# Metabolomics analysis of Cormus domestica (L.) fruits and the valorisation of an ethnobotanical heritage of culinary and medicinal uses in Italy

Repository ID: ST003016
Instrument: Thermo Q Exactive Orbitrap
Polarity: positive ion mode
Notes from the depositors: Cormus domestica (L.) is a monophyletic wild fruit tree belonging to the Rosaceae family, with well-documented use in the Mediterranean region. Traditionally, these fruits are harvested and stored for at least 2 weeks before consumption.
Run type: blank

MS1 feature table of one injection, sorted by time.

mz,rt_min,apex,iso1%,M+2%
152.008,11.20,2.9e5,-,-
563.391,11.21,8.0e5,-,-
129.066,11.21,3.8e5,-,-
219.174,11.21,2.9e5,-,-
107.070,11.21,2.8e5,-,-
165.088,11.21,2.7e5,-,-
393.332,11.21,3.7e5,-,-
283.151,11.22,2.9e5,-,-
287.132,11.22,2.8e5,-,-
178.910,11.22,2.7e5,-,-
166.064,11.22,2.7e5,-,-
289.177,11.22,2.6e5,-,-
217.047,11.22,3.5e5,-,-
450.859,11.22,3.1e5,-,-
195.122,11.22,2.7e5,-,-
94.065,11.22,2.7e5,-,-
565.407,11.23,9.1e5,-,-
85.076,11.23,3.0e5,-,-
84.081,11.23,2.9e5,-,-
111.080,11.23,2.8e5,-,-
382.872,11.23,2.7e5,-,-
86.060,11.24,2.6e5,-,-
104.070,11.24,2.5e5,-,-
350.341,11.24,1.5e6,25,-
811.605,11.24,6.1e5,53,-
575.412,11.24,3.1e5,-,-
262.992,11.24,3.1e5,-,-
564.643,11.24,2.7e5,-,-
194.980,11.24,2.7e5,-,-
210.905,11.24,2.6e5,-,-
831.573,11.25,6.5e5,71,-
199.169,11.25,3.1e5,-,-
211.130,11.25,2.9e5,-,-
312.326,11.25,2.2e6,23,-
334.308,11.25,1.9e6,20,-
465.376,11.25,7.8e5,-,-
859.605,11.25,6.3e5,-,-
509.285,11.25,5.9e5,-,-
705.527,11.25,3.1e5,-,-
235.085,11.25,2.8e5,-,-
503.267,11.25,2.7e5,-,-
497.396,11.25,2.7e5,-,-
478.388,11.26,2.1e6,40,-
397.331,11.26,9.8e5,-,-
313.273,11.26,2.6e5,-,-
162.991,11.26,1.0e6,-,-
355.252,11.26,8.5e5,-,-
369.231,11.26,4.2e5,-,-
196.014,11.26,3.0e5,-,-
243.287,11.26,2.9e5,-,-
333.048,11.26,2.6e5,-,-
553.407,11.27,1.1e6,33,-
457.271,11.27,1.9e6,28,-
87.083,11.27,3.3e5,-,-
143.106,11.27,2.7e5,-,-
860.608,11.28,3.3e5,-,-
696.649,11.28,3.2e5,-,-
116.982,11.29,5.4e5,-,-
407.313,11.29,3.1e5,-,-
152.008,11.29,2.9e5,-,-
349.234,11.29,2.9e5,-,-
88.953,11.29,2.8e5,-,-
139.111,11.29,2.6e5,-,-
492.404,11.30,6.9e5,-,-
241.104,11.30,3.3e5,-,-
420.885,11.30,3.2e5,-,-
132.102,11.30,3.1e5,-,-
136.035,11.30,3.0e5,-,-
87.077,11.30,2.8e5,-,-
778.631,11.30,4.2e5,-,-
187.057,11.30,3.4e5,-,-
133.972,11.30,2.7e5,-,-
579.422,11.31,2.1e6,37,-
376.297,11.31,1.2e6,41,-
383.399,11.31,1.2e6,-,-
116.990,11.31,5.1e5,-,-
421.330,11.31,4.6e5,-,-
422.294,11.31,4.2e5,-,-
428.311,11.31,4.2e5,-,-
201.148,11.31,3.1e5,-,-
211.130,11.31,2.9e5,-,-
307.224,11.31,2.8e5,-,-
578.659,11.31,6.3e5,54,-
372.881,11.31,2.9e5,-,-
165.088,11.31,2.8e5,-,-
84.081,11.32,3.1e5,-,-
283.151,11.32,2.8e5,-,-
493.349,11.32,6.9e5,-,-
193.131,11.32,3.2e5,-,-
311.183,11.32,2.8e5,-,-
379.245,11.32,2.6e5,-,-
440.869,11.32,2.6e5,-,-
104.070,11.33,3.3e5,-,-
216.999,11.33,2.7e5,-,-
274.906,11.33,2.6e5,-,-
433.330,11.33,9.5e5,-,-
155.107,11.33,3.3e5,-,-
142.084,11.33,2.8e5,-,-
106.040,11.33,2.8e5,-,-
297.279,11.34,6.9e5,-,-
